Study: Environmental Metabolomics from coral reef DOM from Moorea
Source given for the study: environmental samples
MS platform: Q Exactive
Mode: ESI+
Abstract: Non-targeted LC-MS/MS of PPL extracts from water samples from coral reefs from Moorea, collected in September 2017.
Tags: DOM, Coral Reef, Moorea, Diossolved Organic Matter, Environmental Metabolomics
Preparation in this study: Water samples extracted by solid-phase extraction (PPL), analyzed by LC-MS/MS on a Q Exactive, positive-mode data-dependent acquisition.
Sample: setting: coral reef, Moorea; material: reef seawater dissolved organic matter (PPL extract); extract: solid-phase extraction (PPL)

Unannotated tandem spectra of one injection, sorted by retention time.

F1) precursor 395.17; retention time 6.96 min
ions <- data.frame(mz = c(395.170, 317.139, 257.117, 299.128, 243.102, 271.133, 363.143, 285.112, 229.123, 303.124, 345.134, 377.157, 215.107, 331.154, 211.112, 243.138, 289.144, 173.096),
  intensity = c(100, 60, 53, 46, 44, 44, 43, 42, 41, 41, 38, 35, 34, 34, 34, 34, 34, 33))

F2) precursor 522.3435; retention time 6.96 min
ions <- data.frame(mz = c(522.343, 110.097, 504.333, 434.327, 416.317, 486.322, 93.070, 81.070, 109.065, 81.034, 95.086, 150.128, 91.054, 95.049, 107.086, 151.075, 105.070, 79.054),
  intensity = c(100, 50, 20, 16, 8, 5, 4, 2, 2, 2, 2, 2, 2, 2, 2, 2, 2, 2))

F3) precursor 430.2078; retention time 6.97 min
ions <- data.frame(mz = c(363.145, 303.123, 381.155, 335.149, 317.139, 321.134, 395.171, 257.117, 275.128, 285.112, 243.102, 349.129, 261.113, 345.133, 215.107, 331.118, 289.144, 289.108),
  intensity = c(100, 100, 97, 95, 77, 71, 71, 66, 63, 59, 58, 53, 51, 50, 49, 47, 47, 45))

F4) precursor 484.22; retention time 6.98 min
ions <- data.frame(mz = c(435.166, 417.150, 449.177, 389.160, 329.139, 357.134, 371.149, 311.128, 269.117, 297.112, 447.348, 343.155, 339.123, 283.133, 375.144, 347.149, 385.124, 325.144),
  intensity = c(100, 96, 88, 86, 70, 69, 67, 62, 61, 60, 56, 55, 54, 49, 47, 46, 45, 43))

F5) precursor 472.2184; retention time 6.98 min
ions <- data.frame(mz = c(405.154, 423.167, 377.160, 327.123, 345.134, 437.181, 299.128, 317.139, 359.150, 285.112, 99.044, 363.145, 89.060, 391.137, 313.107, 331.154, 331.117, 387.141),
  intensity = c(100, 97, 87, 82, 82, 80, 72, 68, 64, 60, 60, 60, 59, 56, 49, 48, 46, 46))

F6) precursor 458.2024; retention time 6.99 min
ions <- data.frame(mz = c(409.146, 363.144, 331.118, 391.139, 89.060, 349.129, 303.123, 345.133, 285.113, 87.044, 423.159, 99.044, 391.177, 317.139, 271.097, 313.107, 331.155, 313.144),
  intensity = c(100, 95, 86, 81, 72, 66, 63, 61, 57, 55, 55, 54, 54, 51, 51, 51, 48, 47))

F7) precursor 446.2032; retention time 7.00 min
ions <- data.frame(mz = c(397.149, 351.144, 319.118, 379.137, 337.128, 231.102, 291.123, 259.097, 273.112, 305.102, 365.123, 277.107, 333.133, 287.091, 411.163, 305.138, 347.113, 301.107),
  intensity = c(100, 97, 90, 81, 80, 66, 64, 63, 61, 60, 58, 58, 58, 54, 51, 51, 51, 48))

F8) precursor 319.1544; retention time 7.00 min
ions <- data.frame(mz = c(319.154, 301.144, 241.123, 255.139, 259.134, 199.112, 245.117, 213.128, 177.091, 287.129, 171.117, 273.149, 157.102, 185.097, 259.094, 135.080, 185.133, 227.107),
  intensity = c(100, 85, 64, 63, 61, 54, 54, 53, 41, 40, 35, 35, 34, 30, 30, 29, 28, 27))

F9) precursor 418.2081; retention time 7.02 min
ions <- data.frame(mz = c(291.123, 351.144, 369.155, 319.118, 309.133, 323.149, 231.102, 337.129, 273.112, 277.107, 245.117, 249.112, 259.097, 341.160, 181.086, 263.128, 189.091, 309.096),
  intensity = c(100, 86, 83, 78, 77, 76, 69, 66, 60, 59, 56, 52, 51, 51, 50, 49, 45, 44))

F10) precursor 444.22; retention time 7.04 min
ions <- data.frame(mz = c(377.160, 395.133, 317.139, 331.155, 349.166, 349.129, 395.172, 289.107, 335.113, 317.102, 299.128, 345.134, 409.194, 117.091, 289.144, 335.150, 377.122, 243.102),
  intensity = c(100, 88, 86, 83, 82, 77, 77, 69, 69, 67, 65, 63, 62, 62, 57, 57, 56, 55))

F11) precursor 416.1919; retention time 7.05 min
ions <- data.frame(mz = c(321.133, 367.139, 349.129, 289.108, 261.113, 307.118, 339.144, 229.087, 303.123, 247.097, 381.198, 381.149, 349.166, 335.113, 243.102, 303.159, 293.139, 353.160),
  intensity = c(100, 96, 77, 73, 72, 68, 61, 57, 53, 52, 52, 51, 51, 49, 48, 46, 45, 45))

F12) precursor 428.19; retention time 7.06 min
ions <- data.frame(mz = c(379.139, 333.133, 393.154, 361.128, 351.144, 301.107, 319.118, 361.166, 393.193, 315.159, 273.112, 333.171, 301.143, 315.123, 287.128, 375.183, 291.123, 347.149),
  intensity = c(100, 99, 79, 78, 75, 75, 69, 67, 65, 63, 62, 57, 56, 53, 52, 50, 50, 48))

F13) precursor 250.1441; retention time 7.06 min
ions <- data.frame(mz = c(250.143, 190.123, 97.065, 162.092, 105.070, 134.097, 162.128, 191.131, 172.112, 94.065, 176.107, 148.112, 232.133, 218.118, 154.086),
  intensity = c(100, 38, 16, 10, 9, 8, 7, 6, 4, 2, 2, 2, 2, 1, 1))

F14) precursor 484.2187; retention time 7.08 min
ions <- data.frame(mz = c(417.151, 435.164, 389.160, 449.176, 357.133, 371.148, 329.139, 311.128, 375.145, 297.112, 339.123, 283.133, 431.163, 343.155, 269.118, 447.348, 241.123, 315.123),
  intensity = c(100, 86, 84, 83, 65, 61, 59, 56, 55, 51, 48, 47, 46, 44, 43, 42, 41, 40))

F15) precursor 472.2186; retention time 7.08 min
ions <- data.frame(mz = c(437.181, 345.134, 377.162, 405.154, 423.167, 317.139, 285.112, 327.123, 299.128, 363.144, 359.150, 391.137, 373.128, 257.118, 303.123, 331.118, 99.044, 313.143),
  intensity = c(100, 100, 96, 95, 84, 73, 72, 66, 66, 61, 59, 56, 56, 55, 52, 52, 46, 44))

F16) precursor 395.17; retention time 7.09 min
ions <- data.frame(mz = c(395.170, 317.139, 257.118, 303.123, 285.112, 299.128, 229.123, 215.107, 363.146, 239.107, 271.133, 345.134, 345.171, 211.112, 201.091, 285.148, 243.102, 289.144),
  intensity = c(100, 73, 58, 51, 47, 45, 44, 44, 44, 43, 42, 41, 38, 37, 36, 35, 35, 33))

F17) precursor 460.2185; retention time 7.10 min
ions <- data.frame(mz = c(393.156, 287.128, 333.133, 411.170, 365.160, 273.112, 361.128, 351.145, 305.139, 301.107, 347.149, 315.122, 231.102, 255.102, 425.183, 319.118, 379.139, 291.123),
  intensity = c(100, 84, 80, 77, 77, 75, 68, 68, 66, 65, 63, 63, 57, 57, 56, 55, 55, 53))

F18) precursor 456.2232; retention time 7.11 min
ions <- data.frame(mz = c(361.166, 389.162, 407.179, 421.190, 343.154, 407.133, 283.133, 329.138, 301.144, 315.123, 361.128, 311.128, 375.143, 287.128, 447.347, 403.175, 347.148, 379.136),
  intensity = c(100, 98, 80, 79, 78, 77, 76, 72, 70, 67, 64, 54, 52, 52, 49, 49, 49, 47))

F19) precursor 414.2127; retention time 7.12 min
ions <- data.frame(mz = c(365.160, 379.177, 347.149, 319.154, 301.143, 287.128, 305.138, 273.148, 259.133, 361.165, 319.117, 365.122, 337.128, 333.170, 241.123, 315.122, 329.138, 333.133),
  intensity = c(100, 100, 95, 88, 73, 68, 68, 55, 54, 54, 54, 53, 52, 50, 50, 47, 47, 46))

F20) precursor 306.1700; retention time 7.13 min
ions <- data.frame(mz = c(289.143, 271.133, 225.128, 243.138, 93.070, 151.076, 197.133, 215.143, 207.117, 306.170, 147.044, 105.070, 81.070, 143.086, 119.049, 107.086, 199.148, 253.123),
  intensity = c(100, 43, 34, 30, 14, 12, 10, 9, 8, 7, 6, 6, 5, 4, 4, 4, 3, 3))

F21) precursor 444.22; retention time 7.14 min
ions <- data.frame(mz = c(377.160, 349.166, 349.128, 331.154, 317.139, 395.178, 289.107, 335.112, 409.194, 271.133, 395.125, 299.128, 359.149, 303.122, 345.133, 229.123, 317.102, 363.145),
  intensity = c(100, 86, 83, 81, 80, 75, 72, 71, 69, 66, 66, 65, 65, 63, 62, 60, 59, 59))

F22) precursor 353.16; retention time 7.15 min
ions <- data.frame(mz = c(353.158, 215.107, 275.128, 201.091, 321.134, 261.112, 173.096, 293.139, 233.117, 187.112, 247.133, 229.123, 257.118, 219.102, 243.102, 303.122, 159.081, 159.117),
  intensity = c(100, 17, 16, 13, 13, 13, 12, 11, 11, 11, 10, 10, 9, 9, 9, 9, 8, 8))

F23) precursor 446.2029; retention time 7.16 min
ions <- data.frame(mz = c(397.148, 319.118, 351.144, 379.136, 291.123, 337.128, 259.097, 231.102, 365.120, 301.107, 305.138, 369.155, 277.107, 411.163, 273.112, 333.133, 305.102, 347.147),
  intensity = c(100, 95, 93, 88, 77, 76, 68, 66, 56, 56, 55, 55, 53, 51, 51, 49, 48, 48))

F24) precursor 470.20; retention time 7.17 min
ions <- data.frame(mz = c(421.141, 403.131, 375.141, 315.122, 357.172, 325.144, 403.177, 435.164, 343.155, 343.118, 297.149, 329.139, 421.190, 347.149, 375.187, 297.112, 357.133, 361.168),
  intensity = c(100, 91, 88, 83, 77, 70, 69, 68, 65, 63, 61, 59, 58, 57, 56, 55, 55, 54))

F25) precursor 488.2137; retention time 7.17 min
ions <- data.frame(mz = c(171.066, 421.142, 361.127, 439.154, 393.151, 301.107, 315.123, 379.137, 343.155, 343.118, 273.113, 333.134, 149.024, 207.065, 329.139, 447.348, 283.097, 389.118),
  intensity = c(100, 64, 64, 60, 59, 57, 54, 51, 50, 49, 49, 47, 46, 45, 45, 44, 43, 43))

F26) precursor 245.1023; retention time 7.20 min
ions <- data.frame(mz = c(129.018, 153.091, 143.034, 181.086, 119.034, 139.076, 185.081, 125.096, 101.024, 135.081, 107.086, 199.097, 93.070, 139.003, 213.113, 171.102, 163.076, 121.101),
  intensity = c(100, 35, 30, 18, 13, 12, 12, 11, 11, 8, 8, 7, 5, 4, 4, 4, 4, 4))

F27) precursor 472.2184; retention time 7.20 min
ions <- data.frame(mz = c(405.152, 377.160, 345.134, 437.183, 423.168, 285.113, 317.139, 299.128, 359.149, 313.107, 391.136, 373.126, 363.145, 303.123, 387.141, 327.123, 271.133, 243.102),
  intensity = c(100, 96, 89, 73, 72, 67, 66, 60, 59, 56, 55, 53, 52, 51, 46, 46, 45, 43))

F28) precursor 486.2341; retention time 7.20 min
ions <- data.frame(mz = c(99.044, 419.177, 359.149, 391.182, 313.144, 437.181, 373.165, 117.055, 89.060, 331.155, 299.128, 387.144, 327.123, 401.160, 451.206, 341.139, 317.139, 377.118),
  intensity = c(100, 73, 65, 56, 52, 52, 50, 48, 47, 46, 46, 45, 44, 44, 43, 42, 41, 37))

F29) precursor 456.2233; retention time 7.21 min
ions <- data.frame(mz = c(389.163, 407.176, 343.155, 361.166, 99.044, 329.139, 421.191, 347.149, 283.133, 287.128, 315.123, 301.144, 361.128, 311.128, 269.117, 301.107, 357.133, 371.150),
  intensity = c(100, 95, 80, 80, 78, 76, 74, 62, 57, 56, 54, 53, 52, 51, 51, 50, 50, 48))

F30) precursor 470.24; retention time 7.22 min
ions <- data.frame(mz = c(375.142, 421.142, 315.123, 403.184, 343.118, 403.130, 343.155, 361.126, 329.139, 255.102, 357.171, 269.118, 297.149, 435.163, 385.168, 301.139, 393.153, 325.144),
  intensity = c(100, 93, 82, 76, 75, 72, 61, 60, 60, 58, 56, 54, 53, 52, 51, 50, 50, 49))

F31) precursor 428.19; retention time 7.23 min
ions <- data.frame(mz = c(379.139, 361.166, 333.133, 379.177, 315.159, 319.118, 351.144, 361.128, 333.170, 273.112, 393.147, 301.143, 393.200, 301.107, 343.155, 375.182, 231.102, 255.138),
  intensity = c(100, 90, 78, 70, 68, 68, 65, 65, 65, 63, 62, 60, 58, 56, 48, 48, 48, 46))

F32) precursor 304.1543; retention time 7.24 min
ions <- data.frame(mz = c(223.112, 287.128, 269.117, 225.128, 241.123, 147.044, 149.060, 197.133, 237.112, 255.123, 304.155, 209.118, 223.064, 195.102, 177.091, 208.088, 227.128, 149.096),
  intensity = c(100, 89, 57, 43, 30, 23, 13, 11, 9, 9, 7, 6, 6, 6, 6, 5, 5, 4))

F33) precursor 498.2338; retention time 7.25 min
ions <- data.frame(mz = c(463.197, 449.189, 385.165, 431.171, 403.181, 353.139, 371.149, 297.149, 311.127, 413.158, 325.144, 283.133, 447.346, 389.160, 121.102, 445.180, 343.154, 357.133),
  intensity = c(100, 91, 82, 78, 76, 70, 68, 63, 63, 62, 62, 58, 56, 54, 51, 51, 51, 51))

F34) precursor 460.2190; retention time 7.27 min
ions <- data.frame(mz = c(393.155, 411.168, 333.133, 365.160, 273.112, 315.123, 287.128, 361.128, 347.149, 291.123, 305.139, 301.107, 379.138, 425.182, 351.145, 319.118, 319.154, 375.143),
  intensity = c(100, 95, 93, 90, 75, 69, 68, 66, 60, 58, 58, 58, 56, 53, 51, 50, 45, 44))

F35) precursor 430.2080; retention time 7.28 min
ions <- data.frame(mz = c(381.156, 303.123, 363.144, 275.128, 335.149, 321.134, 395.169, 317.139, 353.160, 331.118, 349.129, 285.113, 215.107, 243.102, 261.112, 257.118, 247.096, 293.139),
  intensity = c(100, 94, 92, 68, 65, 65, 65, 61, 60, 55, 54, 51, 51, 49, 46, 45, 44, 41))

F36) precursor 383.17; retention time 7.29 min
ions <- data.frame(mz = c(245.118, 305.138, 273.112, 383.170, 231.102, 333.133, 227.107, 291.123, 213.092, 351.144, 199.112, 217.123, 203.107, 287.128, 259.134, 259.096, 189.091, 255.102),
  intensity = c(100, 93, 90, 90, 79, 71, 69, 67, 63, 62, 60, 57, 55, 55, 54, 53, 50, 48))

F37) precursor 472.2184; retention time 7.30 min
ions <- data.frame(mz = c(345.134, 405.152, 423.168, 377.160, 299.128, 437.181, 317.139, 359.149, 363.144, 303.123, 327.123, 391.138, 285.112, 257.118, 373.127, 313.107, 387.141, 447.348),
  intensity = c(100, 93, 92, 88, 79, 78, 73, 61, 60, 59, 56, 52, 52, 52, 49, 49, 47, 46))

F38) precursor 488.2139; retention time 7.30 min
ions <- data.frame(mz = c(361.128, 393.152, 439.154, 421.140, 301.107, 379.140, 273.112, 171.066, 343.120, 333.134, 375.144, 315.123, 453.167, 447.348, 407.125, 347.113, 343.150, 329.102),
  intensity = c(100, 92, 78, 77, 72, 69, 66, 63, 61, 60, 59, 57, 57, 55, 55, 55, 54, 53))

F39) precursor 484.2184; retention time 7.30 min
ions <- data.frame(mz = c(389.159, 417.151, 435.163, 357.133, 329.138, 449.178, 311.128, 375.143, 343.155, 371.148, 447.348, 269.117, 407.173, 283.133, 297.112, 467.191, 339.123, 371.188),
  intensity = c(100, 96, 92, 85, 82, 75, 65, 62, 58, 55, 53, 52, 50, 50, 49, 47, 45, 45))

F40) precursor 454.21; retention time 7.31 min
ions <- data.frame(mz = c(405.155, 359.149, 387.140, 419.161, 437.180, 377.160, 341.139, 299.128, 345.134, 387.189, 419.210, 391.176, 360.173, 327.123, 341.176, 447.348, 271.133, 253.124),
  intensity = c(100, 82, 71, 69, 69, 58, 56, 55, 53, 49, 48, 44, 43, 43, 42, 41, 41, 41))

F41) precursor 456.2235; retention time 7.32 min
ions <- data.frame(mz = c(389.160, 407.177, 361.166, 421.189, 343.154, 329.139, 283.133, 315.122, 357.133, 301.143, 315.159, 347.149, 311.128, 269.117, 371.148, 379.181, 287.128, 99.044),
  intensity = c(100, 93, 77, 75, 69, 61, 54, 52, 52, 50, 49, 47, 45, 45, 45, 44, 42, 42))

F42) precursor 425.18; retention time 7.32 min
ions <- data.frame(mz = c(287.128, 315.123, 347.150, 269.117, 255.102, 241.123, 227.108, 301.144, 273.113, 329.139, 333.134, 231.102, 297.112, 215.107, 213.092, 375.141, 171.117, 119.086),
  intensity = c(100, 99, 98, 97, 96, 90, 87, 83, 78, 74, 73, 70, 69, 68, 65, 64, 64, 60))

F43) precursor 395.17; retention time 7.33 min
ions <- data.frame(mz = c(395.169, 257.117, 317.139, 303.123, 229.123, 285.112, 215.107, 345.133, 363.145, 243.102, 243.138, 299.128, 299.164, 271.133, 275.128, 211.113, 377.156, 335.150),
  intensity = c(100, 66, 66, 51, 48, 48, 47, 44, 41, 41, 39, 38, 36, 36, 35, 34, 33, 33))

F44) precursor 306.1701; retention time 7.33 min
ions <- data.frame(mz = c(219.175, 289.143, 271.133, 225.128, 243.138, 197.133, 88.076, 207.117, 306.170, 93.070, 105.070, 253.122, 203.143, 151.076),
  intensity = c(100, 36, 28, 18, 13, 8, 6, 5, 4, 4, 4, 3, 3, 3))

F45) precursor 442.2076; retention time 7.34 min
ions <- data.frame(mz = c(393.153, 347.150, 375.145, 407.167, 315.123, 287.129, 333.134, 329.139, 365.161, 301.144, 99.044, 273.113, 269.118, 305.139, 361.128, 375.183, 425.180, 343.119),
  intensity = c(100, 98, 92, 77, 76, 70, 69, 62, 61, 57, 50, 49, 49, 49, 48, 47, 46, 46))

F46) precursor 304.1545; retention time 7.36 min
ions <- data.frame(mz = c(223.112, 269.117, 287.127, 225.128, 241.123, 147.044, 197.133, 149.060, 255.123, 304.155, 177.091, 208.089, 237.113, 185.118, 209.118, 197.097, 251.107, 155.086),
  intensity = c(100, 74, 65, 53, 33, 19, 19, 13, 9, 6, 6, 6, 4, 4, 4, 4, 4, 4))

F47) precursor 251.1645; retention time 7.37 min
ions <- data.frame(mz = c(219.138, 173.133, 177.128, 251.164, 145.101, 131.086, 191.143, 191.107, 119.086, 177.092, 219.103, 105.070, 133.101, 173.098, 147.117, 159.117, 163.076),
  intensity = c(100, 54, 15, 15, 15, 11, 11, 6, 4, 4, 4, 4, 3, 3, 3, 3, 3))

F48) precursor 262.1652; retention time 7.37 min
ions <- data.frame(mz = c(199.133, 185.118, 167.107, 139.112, 213.112, 195.102, 245.139, 262.163, 121.101, 135.081, 153.091, 169.086, 171.102, 123.117, 81.070, 107.086, 231.123, 93.070),
  intensity = c(100, 84, 34, 30, 26, 20, 16, 14, 12, 8, 6, 6, 5, 5, 4, 4, 4, 4))

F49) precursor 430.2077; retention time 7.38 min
ions <- data.frame(mz = c(381.155, 303.123, 363.144, 335.149, 321.134, 395.169, 331.118, 243.102, 275.128, 317.139, 261.112, 285.112, 215.107, 257.118, 353.160, 349.128, 233.117, 345.133),
  intensity = c(100, 94, 87, 83, 76, 62, 59, 59, 58, 56, 54, 51, 51, 50, 48, 44, 42, 41))

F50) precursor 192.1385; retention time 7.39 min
ions <- data.frame(mz = c(192.139, 119.049, 100.076, 91.054),
  intensity = c(100, 73, 14, 3))

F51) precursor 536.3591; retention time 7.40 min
ions <- data.frame(mz = c(536.359, 110.097, 518.348, 448.344, 430.334, 93.070, 500.341, 81.070, 91.054, 501.212, 119.086, 151.076, 99.044, 95.049, 135.081, 81.034, 105.070, 109.065),
  intensity = c(100, 53, 13, 12, 6, 5, 5, 4, 3, 3, 3, 3, 3, 3, 3, 3, 2, 2))

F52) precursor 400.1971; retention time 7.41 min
ions <- data.frame(mz = c(351.144, 305.138, 333.134, 365.160, 273.113, 323.149, 291.123, 245.118, 287.128, 319.118, 383.171, 231.102, 337.165, 277.144, 301.107, 259.133, 217.122, 333.170),
  intensity = c(100, 88, 70, 63, 58, 50, 47, 45, 44, 41, 38, 36, 35, 33, 32, 31, 31, 29))

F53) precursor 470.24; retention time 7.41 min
ions <- data.frame(mz = c(421.141, 375.144, 403.183, 361.128, 357.171, 375.182, 343.155, 297.148, 315.123, 329.139, 343.118, 403.137, 283.133, 447.347, 315.159, 227.108, 421.191, 297.112),
  intensity = c(100, 91, 87, 75, 73, 73, 72, 68, 67, 67, 66, 64, 60, 57, 55, 55, 54, 52))

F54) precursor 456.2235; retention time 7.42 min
ions <- data.frame(mz = c(389.161, 361.165, 421.188, 407.178, 329.138, 283.133, 301.144, 287.128, 343.155, 347.150, 407.132, 269.118, 311.128, 301.107, 357.134, 375.183, 371.148, 117.055),
  intensity = c(100, 99, 96, 92, 84, 81, 80, 73, 67, 64, 59, 58, 56, 54, 53, 53, 52, 49))

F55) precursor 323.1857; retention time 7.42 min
ions <- data.frame(mz = c(273.149, 245.154, 227.144, 255.138, 231.102, 157.102, 185.133, 245.118, 145.101, 105.070, 131.086, 203.107, 209.133, 177.091, 119.086, 199.148, 291.160, 133.101),
  intensity = c(100, 59, 56, 55, 40, 38, 35, 33, 32, 32, 30, 30, 29, 29, 28, 27, 26, 26))

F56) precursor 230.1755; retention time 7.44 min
ions <- data.frame(mz = c(198.149, 135.117, 153.128, 152.144, 152.116, 107.086, 170.154, 163.112, 97.065, 180.138, 93.070, 81.070, 109.101, 121.102, 145.101, 95.085, 83.086, 111.117),
  intensity = c(100, 31, 23, 15, 9, 8, 7, 7, 7, 6, 6, 6, 5, 4, 4, 4, 4, 4))

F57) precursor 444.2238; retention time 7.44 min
ions <- data.frame(mz = c(317.139, 377.162, 395.171, 349.166, 331.154, 409.191, 335.149, 345.134, 395.132, 299.128, 363.145, 229.123, 271.133, 335.112, 349.128, 257.118, 317.102, 289.143),
  intensity = c(100, 99, 91, 87, 79, 67, 66, 66, 65, 64, 63, 60, 60, 58, 58, 57, 55, 55))

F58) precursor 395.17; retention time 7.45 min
ions <- data.frame(mz = c(395.168, 257.117, 317.139, 229.123, 303.122, 285.112, 299.128, 363.144, 271.133, 215.107, 243.103, 239.108, 335.149, 299.164, 243.138, 201.091, 317.175, 211.113),
  intensity = c(100, 32, 31, 28, 27, 26, 25, 24, 23, 22, 22, 20, 20, 20, 20, 19, 19, 19))

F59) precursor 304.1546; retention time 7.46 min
ions <- data.frame(mz = c(287.128, 223.112, 147.044, 269.117, 241.123, 149.060, 225.128, 209.118, 173.060, 177.091, 197.133, 208.089, 255.123, 304.156),
  intensity = c(100, 82, 61, 44, 44, 14, 7, 6, 6, 6, 6, 5, 5, 4))

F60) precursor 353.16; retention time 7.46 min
ions <- data.frame(mz = c(219.102, 173.096, 215.107, 353.159, 233.117, 205.123, 261.113, 275.128, 201.091, 243.102, 159.081, 145.102, 321.134, 293.138, 187.112, 229.122, 247.133, 191.107),
  intensity = c(100, 98, 73, 66, 65, 64, 63, 54, 54, 50, 45, 41, 40, 40, 40, 40, 39, 39))
